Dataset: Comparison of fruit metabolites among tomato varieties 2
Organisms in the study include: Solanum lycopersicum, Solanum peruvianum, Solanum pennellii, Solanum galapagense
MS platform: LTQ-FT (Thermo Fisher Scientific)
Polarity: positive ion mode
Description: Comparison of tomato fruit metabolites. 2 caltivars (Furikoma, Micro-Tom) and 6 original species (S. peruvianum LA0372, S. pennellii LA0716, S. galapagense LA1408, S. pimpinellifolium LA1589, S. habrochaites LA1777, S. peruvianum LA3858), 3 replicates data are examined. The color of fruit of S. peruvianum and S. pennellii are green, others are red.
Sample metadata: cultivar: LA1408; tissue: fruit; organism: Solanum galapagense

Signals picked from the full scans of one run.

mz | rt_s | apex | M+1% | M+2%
785.609 | 2921 | 1.1e4 | - | -
611.277 | 2921 | 8.8e3 | - | -
1102.667 | 2921 | 7.9e3 | - | -
810.437 | 2923 | 7.4e3 | - | -
1101.661 | 2923 | 7.0e3 | - | -
784.568 | 2925 | 3.5e4 | - | -
1392.865 | 2925 | 1.2e4 | - | -
784.617 | 2925 | 9.4e3 | - | -
469.347 | 2925 | 7.8e3 | - | -
379.043 | 2925 | 7.2e3 | - | -
1140.620 | 2925 | 7.0e3 | - | -
381.036 | 2926 | 2.4e4 | - | -
726.363 | 2926 | 1.6e4 | - | -
658.511 | 2926 | 1.5e4 | - | -
818.414 | 2928 | 1.6e4 | - | -
526.432 | 2928 | 1.3e4 | - | -
811.399 | 2928 | 1.0e4 | - | -
609.311 | 2928 | 6.2e3 | - | -
309.994 | 2929 | 6.6e3 | - | -
756.540 | 2931 | 1.5e4 | - | -
540.939 | 2933 | 1.2e4 | - | -
1254.543 | 2933 | 1.1e4 | - | -
717.511 | 2934 | 5.8e3 | - | -
726.482 | 2936 | 1.3e4 | - | -
757.542 | 2938 | 8.2e3 | - | -
308.001 | 2939 | 2.4e4 | - | -
258.660 | 2939 | 1.8e4 | - | -
1124.646 | 2939 | 1.6e4 | - | -
1123.719 | 2939 | 1.1e4 | - | -
785.609 | 2939 | 8.6e3 | - | -
741.500 | 2939 | 7.2e3 | - | -
378.020 | 2939 | 7.1e3 | - | -
610.305 | 2939 | 6.9e3 | - | -
551.398 | 2941 | 1.9e4 | - | -
377.046 | 2941 | 9.3e3 | - | -
718.492 | 2943 | 1.5e4 | - | -
249.206 | 2948 | 1.5e4 | - | -
378.047 | 2948 | 1.1e4 | - | -
380.043 | 2948 | 9.5e3 | - | -
309.998 | 2951 | 2.7e4 | - | -
